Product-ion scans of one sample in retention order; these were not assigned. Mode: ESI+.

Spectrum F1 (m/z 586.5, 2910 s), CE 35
  Peak m/z  intensity
---------------------
     213.3         59
     227.3         69
     241.3         53
     307.2         61
     309.4         73
     327.3         56
     335.4         61
     337.4         60
     341.3         53
     351.3         55
     355.3         68
     381.3         51
     395.3         85
     461.2        119
     473.3         68
     475.2        305
     476.4        119
     487.3        115
     493.4        592
     494.4        295
     501.5         76
     511.4        236
     512.5        109
     515.4         66
     529.3         73
     549.4         67
     567.4       1000
     568.4        466

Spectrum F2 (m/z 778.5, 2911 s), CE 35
  Peak m/z  intensity
---------------------
     243.4         30
     259.0         36
     305.1         30
     307.3        266
     309.3         65
     317.3         41
     333.3         53
     335.3        294
     337.3         76
     355.3         37
     409.2         31
     475.4        112
     493.2        122
     493.9         46
     500.3         85
     511.4         66
     518.3         52
     567.4        403
     585.4       1000

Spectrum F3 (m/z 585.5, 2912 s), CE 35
  Peak m/z  intensity
---------------------
     213.2         54
     215.3         60
     241.3         58
     297.3         54
     307.3         55
     309.3         78
     323.4         65
     327.2         49
     333.3         72
     335.2         78
     337.2         70
     341.4         50
     355.3         49
     395.4         70
     429.4         53
     447.3         56
     461.3         74
     473.3         80
     475.3        311
     487.4         90
     489.4         57
     493.3        614
     501.3        126
     511.4        268
     515.4         90
     529.4        105
     549.4         73
     567.3       1000

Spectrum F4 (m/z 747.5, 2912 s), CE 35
  Peak m/z  intensity
---------------------
     363.5         46
     377.1         32
     405.2         38
     461.3        125
     493.4         39
     517.3         45
     567.4         70
     579.3         30
     583.5         89
     585.5       1000
     651.5         67
     669.3         43
     672.9         33
     675.5        125
     693.5        213
     711.4        181
     728.6         94
     729.4        423

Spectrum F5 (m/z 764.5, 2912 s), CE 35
  Peak m/z  intensity
---------------------
     307.1         57
     335.4        102
     475.5         34
     487.3         40
     493.4         92
     501.4         47
     511.5         32
     567.4        180
     585.4       1000
     729.3        138
     746.9         38

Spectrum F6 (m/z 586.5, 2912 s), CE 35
  Peak m/z  intensity
---------------------
     173.2         53
     199.3         54
     213.2         66
     227.1         52
     307.3         59
     309.3         85
     335.4         64
     337.4         53
     341.2         53
     395.3         89
     409.3         53
     461.3         87
     473.4         96
     475.3        242
     476.4        126
     487.3        125
     488.3         57
     493.4        652
     494.5        325
     501.3         91
     502.4         58
     511.3        241
     512.5        121
     515.4         72
     529.4        110
     549.4         74
     567.4       1000
     568.4        518

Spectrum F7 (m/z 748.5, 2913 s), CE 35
  Peak m/z  intensity
---------------------
     277.5         67
     293.1         39
     351.2         63
     405.5         60
     435.5         49
     460.6         41
     461.6         42
     500.2         41
     518.5         43
     541.5         78
     564.7         60
     584.2         95
     585.4        195
     586.5       1000
     589.3        235
     594.3         42
     596.5         44
     602.6         50
     607.4         47
     620.2         55
     652.6         81
     661.5        165
     676.4        151
     688.3        102
     694.3        123
     712.4        125
     720.4         69
     730.2        505

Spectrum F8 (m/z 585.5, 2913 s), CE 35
  Peak m/z  intensity
---------------------
     201.3         51
     213.3         64
     307.3         51
     309.2        101
     335.3         77
     337.4         81
     355.3         57
     365.2         51
     381.3         54
     391.4         63
     395.4         73
     423.3         46
     443.3         55
     447.3         47
     457.5         48
     461.4        103
     463.4         47
     473.4         68
     475.4        282
     487.4        102
     489.3         73
     493.5        565
     501.4         73
     511.3        240
     515.3         75
     529.3         84
     549.5         77
     567.4       1000

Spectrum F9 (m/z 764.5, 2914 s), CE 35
  Peak m/z  intensity
---------------------
     309.3         42
     335.3         65
     369.4         35
     493.4         89
     511.6         63
     543.5         32
     567.4        179
     585.4       1000
     729.0        107

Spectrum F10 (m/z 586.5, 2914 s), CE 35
  Peak m/z  intensity
---------------------
     213.3         67
     215.2         61
     227.2         56
     241.1         67
     309.4         68
     335.4         74
     337.4         67
     341.2         68
     381.4         67
     395.4         81
     447.4         58
     461.5         81
     473.4         78
     475.4        224
     476.3        116
     487.5        111
     489.4         54
     493.4        564
     494.4        296
     501.4         93
     511.4        240
     512.4        109
     515.3         80
     516.4         63
     529.3         96
     549.4         78
     567.4       1000
     568.4        472

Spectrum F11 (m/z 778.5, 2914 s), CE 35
  Peak m/z  intensity
---------------------
     261.4         31
     307.3        213
     309.2         38
     317.4         33
     333.1         60
     335.3        333
     337.3         73
     351.4         41
     389.4         47
     475.4        103
     493.4        181
     500.2         96
     501.2         41
     511.3         58
     515.3         40
     518.4         51
     529.5         32
     567.5        319
     585.4       1000
     595.4         32

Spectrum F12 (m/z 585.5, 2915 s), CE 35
  Peak m/z  intensity
---------------------
     185.2         46
     199.2         45
     213.3         54
     255.3         48
     269.3         44
     307.3         43
     309.3         48
     335.3         63
     337.4         47
     355.3         63
     363.3         45
     367.3         44
     381.5         64
     395.3         79
     409.4         60
     447.3         55
     461.3         65
     473.4         61
     475.4        260
     487.4        101
     489.3         56
     493.4        625
     501.4         61
     511.4        201
     515.4         61
     529.4         95
     549.4         66
     567.4       1000

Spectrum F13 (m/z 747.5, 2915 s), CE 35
  Peak m/z  intensity
---------------------
     307.2         42
     353.2         86
     411.6         36
     451.1         31
     461.2         72
     479.3         30
     567.7         56
     583.4         34
     585.4       1000
     619.6         36
     651.5         77
     669.4         93
     672.9         37
     675.4         39
     693.4        205
     711.4        242
     729.3        537

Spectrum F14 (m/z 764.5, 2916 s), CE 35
  Peak m/z  intensity
---------------------
     307.2         42
     309.3         39
     333.3         60
     335.3         81
     475.3         41
     493.3         52
     511.4         36
     549.5         33
     567.5        227
     585.3       1000
     729.2        154

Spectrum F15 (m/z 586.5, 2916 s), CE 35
  Peak m/z  intensity
---------------------
     213.3         76
     227.3         72
     241.2         85
     309.4         68
     313.3         87
     327.4         60
     335.4         61
     355.3         65
     377.4         61
     395.4         76
     423.4         63
     447.3         75
     461.5         90
     473.3         75
     474.6         69
     475.4        297
     476.4        193
     487.3         81
     493.3        644
     494.4        433
     501.3        105
     511.4        263
     512.4        208
     515.4         67
     529.4         67
     549.3         94
     567.4       1000
     568.4        713

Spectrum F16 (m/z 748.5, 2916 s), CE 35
  Peak m/z  intensity
---------------------
     216.2         45
     218.8         59
     279.1         53
     293.0         51
     352.6         55
     391.3         81
     433.2         58
     475.3         64
     480.2         45
     492.6         42
     497.2         47
     504.4         73
     530.3         41
     558.3         46
     568.5         56
     582.6         44
     585.4        207
     586.4       1000
     609.4         49
     610.3         44
     627.4         40
     647.1        143
     652.1        155
     660.2         52
     694.3        180
     712.2        188
     726.6         74
     730.3        739

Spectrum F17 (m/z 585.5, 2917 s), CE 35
  Peak m/z  intensity
---------------------
     199.2         43
     213.2         67
     231.3         44
     241.2         51
     305.3         44
     309.2         76
     313.3         46
     327.4         59
     335.3         68
     337.3         64
     351.4         54
     355.3         48
     369.3         45
     381.4         59
     395.3         51
     415.4         46
     433.4         45
     461.4         94
     473.4         49
     475.3        243
     487.3         94
     493.4        627
     501.3         69
     511.3        253
     515.4         92
     529.5         79
     549.5         49
     567.4       1000

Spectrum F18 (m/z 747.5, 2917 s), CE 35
  Peak m/z  intensity
---------------------
     337.4         31
     377.4         35
     395.3         47
     405.3         36
     433.2         62
     451.1         38
     499.6         49
     525.6         46
     543.4         31
     565.4         44
     567.5        109
     583.5         53
     585.5       1000
     594.6         31
     609.4         35
     627.6         34
     651.7         49
     657.4         33
     669.1         55
     675.3        105
     693.4        154
     710.8         35
     711.4        349
     726.7         33
     729.3        694

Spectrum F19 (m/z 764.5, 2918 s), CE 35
  Peak m/z  intensity
---------------------
     307.3         49
     309.3         45
     319.2         32
     333.3         40
     335.3         46
     389.8         30
     423.4         32
     475.4         62
     493.5        134
     567.4        220
     585.3       1000
     729.2        161

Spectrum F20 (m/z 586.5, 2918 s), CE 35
  Peak m/z  intensity
---------------------
     213.1         81
     215.2         62
     295.1         64
     309.2         91
     327.4         61
     335.3         64
     337.2         66
     351.4         69
     355.4         71
     395.3         62
     423.3         63
     475.4        247
     476.4        213
     487.3        101
     488.3         71
     493.3        608
     494.4        432
     501.3         75
     502.4         76
     511.4        257
     512.4        177
     515.2         69
     529.4        124
     530.4         62
     549.3         75
     550.4         64
     567.4       1000
     568.5        698

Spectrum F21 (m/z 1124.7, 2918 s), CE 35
  Peak m/z  intensity
---------------------
     863.4         39
     864.5         37
     994.5         80
     995.6         86
    1037.6         46
    1038.6         59
    1065.5        795
    1066.5       1000
    1067.7         60
    1096.6         34
    1105.6        164
    1106.6        252

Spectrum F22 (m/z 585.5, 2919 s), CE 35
  Peak m/z  intensity
---------------------
     199.2         49
     213.2         55
     227.2         50
     241.2         78
     297.4         49
     307.3         50
     309.3         75
     333.3         63
     335.2         75
     337.3         64
     369.4         53
     395.4         67
     401.3         69
     409.3         62
     447.4         62
     461.4         97
     473.4         60
     475.3        308
     487.3         96
     489.4         65
     493.5        605
     501.3         83
     511.4        271
     515.3        105
     529.5        115
     549.4         94
     557.3         53
     567.3       1000

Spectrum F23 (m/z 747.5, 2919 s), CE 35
  Peak m/z  intensity
---------------------
     325.4         43
     337.3         42
     347.1         42
     373.3         46
     405.3         56
     415.1         36
     419.5         89
     443.4         43
     451.1         51
     491.7         60
     553.5         50
     567.4         52
     583.5         52
     584.8         72
     585.5       1000
     609.3         68
     627.4         56
     651.7         56
     655.2         59
     663.3        101
     669.3         53
     675.6         37
     691.6         38
     693.5        308
     711.0        222
     711.7        151
     729.2        507
     729.9         42

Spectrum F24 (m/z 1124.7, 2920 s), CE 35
  Peak m/z  intensity
---------------------
     864.4         40
     994.6         37
     995.6         94
    1038.6         57
    1065.6        478
    1066.6       1000
    1067.7         49
    1096.6         33
    1105.7        107
    1106.6        276

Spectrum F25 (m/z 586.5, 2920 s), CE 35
  Peak m/z  intensity
---------------------
     213.2         75
     241.1         73
     295.2         72
     309.3         72
     335.3         79
     337.3         83
     355.3         75
     381.4         73
     395.3         89
     447.3         70
     461.4         79
     462.5         72
     473.4         79
     475.4        264
     476.4        157
     487.4         95
     488.3         73
     493.3        706
     494.4        444
     501.4         90
     511.3        296
     512.5        199
     515.3         82
     529.5         86
     530.4         79
     549.4        110
     567.4       1000
     568.4        751

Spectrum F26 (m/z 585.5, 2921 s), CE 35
  Peak m/z  intensity
---------------------
     227.2         53
     241.3         59
     259.3         51
     295.2         48
     309.3         52
     327.3         51
     335.3         75
     337.3         73
     353.3         46
     355.3         55
     369.4         57
     395.3         74
     409.4         71
     443.3         49
     447.3         53
     461.3         71
     473.4         74
     475.3        263
     487.4         98
     489.4         51
     493.3        602
     501.4         84
     511.5        228
     515.4         86
     529.3         92
     549.3         91
     557.6         49
     567.4       1000

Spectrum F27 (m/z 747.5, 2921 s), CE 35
  Peak m/z  intensity
---------------------
     315.3         32
     321.3         75
     341.3         35
     353.4         32
     369.2         36
     393.6         72
     405.2         84
     423.6         44
     435.4         36
     479.2         65
     493.6         41
     495.5         37
     501.4         45
     503.4         40
     515.5         41
     567.5         45
     583.2         43
     585.5       1000
     595.3         58
     621.5         66
     627.3        136
     651.4         69
     669.5         91
     675.5        100
     693.5        119
     711.2        211
     729.2        541

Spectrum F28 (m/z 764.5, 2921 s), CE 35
  Peak m/z  intensity
---------------------
     309.3         34
     335.3         39
     337.3         48
     409.3         35
     475.3         69
     567.5        135
     585.5       1000
     729.0         37
     729.6         57

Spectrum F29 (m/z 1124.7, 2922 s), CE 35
  Peak m/z  intensity
---------------------
     864.4         34
     994.5         38
     995.6         69
    1038.6         65
    1065.6        372
    1066.6       1000
    1067.6         61
    1105.5         83
    1106.6        244

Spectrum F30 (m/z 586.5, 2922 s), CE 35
  Peak m/z  intensity
---------------------
     199.2         62
     213.2         82
     241.2         91
     267.2         63
     307.4         61
     309.3         94
     335.2         66
     355.4         63
     365.5         62
     369.4         72
     377.4         62
     395.3         67
     405.4         63
     461.3         97
     473.3         76
     475.3        301
     476.4        156
     487.4         93
     493.4        649
     494.4        384
     501.5        112
     511.3        284
     512.5        146
     515.3         86
     529.4        133
     549.4         87
     567.4       1000
     568.5        709

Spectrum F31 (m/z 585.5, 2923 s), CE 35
  Peak m/z  intensity
---------------------
     199.2         59
     213.2         91
     241.3         71
     253.2         48
     307.4         59
     309.3         57
     327.4         60
     335.2         91
     337.3         48
     353.4         54
     355.3         72
     365.3         49
     381.4         66
     395.4         77
     405.4         57
     447.4         61
     457.3         53
     461.3         73
     473.4         67
     475.4        279
     487.4         92
     493.4        625
     501.3         91
     511.4        220
     515.4         86
     529.4         80
     549.4         67
     567.4       1000

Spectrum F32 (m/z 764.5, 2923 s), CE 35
  Peak m/z  intensity
---------------------
     307.3         31
     309.2         35
     335.4         68
     365.6         40
     475.4         32
     487.3         33
     493.3         42
     511.3         30
     531.5         43
     567.5        205
     585.4       1000
     729.3         70
     745.7         35
     747.1         35

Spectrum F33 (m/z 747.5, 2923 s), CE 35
  Peak m/z  intensity
---------------------
     301.3         37
     319.5         44
     361.2         48
     405.4         35
     417.5         47
     433.3         71
     437.5         38
     443.0         39
     447.8         78
     451.1         36
     459.5         44
     469.5         43
     491.5         36
     495.4         83
     559.6         34
     567.0         44
     567.7         41
     573.4         48
     583.5         94
     585.4       1000
     603.4         57
     667.8         40
     672.7         47
     675.4         64
     691.6         45
     693.2        185
     711.5        319
     729.3        530

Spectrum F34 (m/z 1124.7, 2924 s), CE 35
  Peak m/z  intensity
---------------------
     863.4         48
     994.6         97
     995.6         70
    1037.6         52
    1038.6         61
    1065.6       1000
    1066.6        887
    1095.6         32
    1105.6        248
    1106.5        229

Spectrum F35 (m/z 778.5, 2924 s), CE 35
  Peak m/z  intensity
---------------------
     231.1         47
     233.4         41
     257.3         43
     267.3         59
     273.5         44
     307.2        249
     315.2         54
     323.3         46
     333.3         53
     335.3        411
     337.2         55
     343.3         49
     377.1         64
     415.4         59
     471.5         86
     493.5         90
     500.2        125
     501.5         60
     503.2         72
     510.4         44
     511.5         83
     515.3        129
     518.1         47
     567.3        592
     585.4       1000
     595.4         50
     703.2         52
     759.4         45

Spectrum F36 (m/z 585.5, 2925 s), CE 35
  Peak m/z  intensity
---------------------
     173.2         52
     199.2         47
     213.3         52
     295.3         48
     299.3         49
     307.3         51
     309.3         66
     335.3         66
     337.4         53
     339.3         49
     369.3         58
     381.5         68
     383.4         50
     391.4         48
     395.3         76
     437.4         53
     457.5         53
     461.4         79
     473.4         68
     475.4        269
     487.2         93
     493.4        662
     501.3         50
     511.5        264
     515.3         63
     529.4        114
     549.4         72
     567.5       1000

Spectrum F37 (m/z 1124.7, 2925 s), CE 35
  Peak m/z  intensity
---------------------
     863.4         39
     994.6         90
     995.6         69
    1037.6         51
    1038.6         54
    1065.6       1000
    1066.6        853
    1095.5         39
    1105.6        230
    1106.6        229

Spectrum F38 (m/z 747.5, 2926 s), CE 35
  Peak m/z  intensity
---------------------
     307.2         37
     320.2         52
     345.4         77
     373.4         39
     377.2         83
     393.4         40
     419.3         42
     433.4         57
     435.5         85
     458.3         44
     493.2         59
     495.4         49
     529.4         79
     541.4         75
     555.5        164
     567.6         38
     579.2         51
     583.4         39
     585.5       1000
     597.1         56
     609.5        154
     613.2         41
     639.5         66
     651.5        103
     693.0        153
     693.8         42
     711.5        222
     729.3        745

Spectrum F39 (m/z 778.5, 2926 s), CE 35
  Peak m/z  intensity
---------------------
     305.2         51
     307.2        226
     309.2         65
     335.4        305
     337.3         56
     349.2         33
     351.3         75
     367.4         33
     379.2         31
     381.4         38
     391.3         36
     395.5         62
     409.6         37
     445.5         31
     493.4         86
     500.3        214
     511.3         35
     518.3         33
     527.1         43
     540.3         43
     549.6         35
     567.4        355
     585.4       1000
     615.5         47
     640.5         37
     715.5         42
     757.9         37
     760.0         31

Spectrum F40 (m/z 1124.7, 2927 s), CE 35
  Peak m/z  intensity
---------------------
     863.6         34
     994.6         51
     995.5         76
    1037.6         41
    1038.5         62
    1065.5        735
    1066.5       1000
    1067.5         52
    1096.6         39
    1105.6        167
    1106.6        260

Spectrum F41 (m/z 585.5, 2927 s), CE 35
  Peak m/z  intensity
---------------------
     199.2         50
     269.3         52
     299.2         53
     309.3         74
     327.3         41
     335.4         54
     337.3         43
     339.3         43
     341.4         50
     349.4         46
     369.4         57
     391.3         43
     393.2         48
     395.3         45
     433.3         52
     461.4         91
     473.5         59
     475.3        226
     487.4        102
     489.3         50
     493.5        632
     501.3         82
     511.4        180
     515.4         74
     529.4         73
     539.4         48
     543.4         51
     567.3       1000

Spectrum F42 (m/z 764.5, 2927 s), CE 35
  Peak m/z  intensity
---------------------
     243.3         30
     305.2         52
     307.3         84
     323.4         33
     333.3         61
     335.3         75
     375.2         39
     385.4         42
     461.1         31
     473.6         35
     475.5         49
     491.4         30
     493.2         42
     501.6         41
     511.4         75
     567.4        155
     584.9         46
     585.5       1000
     729.2         95
     745.5         52

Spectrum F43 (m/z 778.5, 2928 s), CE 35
  Peak m/z  intensity
---------------------
     241.4        113
     247.2         49
     263.2         60
     267.3         58
     305.3         45
     307.2        274
     309.2         76
     311.4         65
     323.4         64
     333.3         59
     335.3        362
     337.2         49
     339.4         47
     389.1         50
     409.3         72
     417.5         60
     423.2         61
     475.2         96
     493.5         81
     497.4         60
     500.4        314
     501.8         42
     515.4         65
     516.6         54
     518.3        215
     567.3        594
     585.5       1000
     665.9         52

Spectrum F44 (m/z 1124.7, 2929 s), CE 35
  Peak m/z  intensity
---------------------
     864.4         32
     995.6        106
    1038.6         68
    1065.7        219
    1066.5       1000
    1067.6         88
    1096.6         38
    1106.6        285
    1107.6         30

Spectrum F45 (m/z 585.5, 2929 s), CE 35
  Peak m/z  intensity
---------------------
     215.2         52
     241.3         59
     253.3         60
     307.4         61
     309.3         62
     335.4         54
     337.3         69
     341.3         71
     355.4         68
     363.4         52
     369.3         54
     381.3         53
     395.3         66
     405.4         56
     419.4         50
     423.4        101
     447.4         73
     461.4         59
     473.4         93
     475.4        268
     487.3         60
     489.4         52
     493.4        667
     497.3         65
     501.3         79
     511.4        341
     529.4         86
     567.4       1000

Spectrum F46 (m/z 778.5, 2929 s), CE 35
  Peak m/z  intensity
---------------------
     239.5         55
     243.1         69
     283.2         46
     289.0         48
     307.5         75
     309.4         74
     313.2         45
     335.4        105
     337.1         55
     357.5         53
     378.0         41
     401.4         52
     409.2         56
     431.3         80
     447.5         40
     469.2         93
     473.5         39
     493.4         81
     500.3        269
     511.5         93
     515.3         47
     518.3        206
     567.5        325
     585.5       1000
     617.7         40
     720.1         70
     759.5         84
     760.6         42

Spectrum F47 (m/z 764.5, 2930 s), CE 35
  Peak m/z  intensity
---------------------
     291.4         99
     307.3         90
     309.3         30
     335.3        208
     337.2         61
     345.2         32
     349.4         37
     387.1         36
     422.2         48
     443.2         42
     475.4         60
     487.3         60
     493.5         57
     511.7        114
     529.4         30
     538.5         42
     567.4        242
     585.4       1000
     615.6         37
     625.5         49
     659.1         34
     665.5         40
     666.3         76
     675.6         33
     690.6         31
     711.1         31
     729.1        225
     745.4         67

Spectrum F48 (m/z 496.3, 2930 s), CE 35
  Peak m/z  intensity
---------------------
     184.2        421
     478.3       1000

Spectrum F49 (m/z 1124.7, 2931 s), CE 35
  Peak m/z  intensity
---------------------
     863.5         33
     864.5         35
     994.6         60
     995.6         86
    1037.6         39
    1038.6         61
    1065.5        700
    1066.5       1000
    1067.6         54
    1096.5         33
    1105.6        161
    1106.6        252

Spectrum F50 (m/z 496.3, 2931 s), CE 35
  Peak m/z  intensity
---------------------
     184.1        456
     478.4       1000

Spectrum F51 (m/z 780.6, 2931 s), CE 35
  Peak m/z  intensity
---------------------
     286.2        168
     336.4        507
     352.4        134
     396.3        124
     421.5        151
     438.2        176
     468.3        176
     474.6        251
     495.3        148
     500.4        486
     501.2        203
     502.3       1000
     513.6        174
     524.2        157
     567.6        142
     568.5        191
     569.5        368
     585.5        164
     586.7        970
     587.6        217
     597.4        130
     638.6        229
     697.4        604
     718.3        239
     737.7        311
     761.2        123
     762.4        186
     765.0        135

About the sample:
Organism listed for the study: Spinacia oleracea
Acquired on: LTQ-FT (Thermo Fisher Scientific)
Sample: treatment: UV cut film; cultivar: Kurohaminstarland; tissue: leaf; organism: Spinacia oleracea
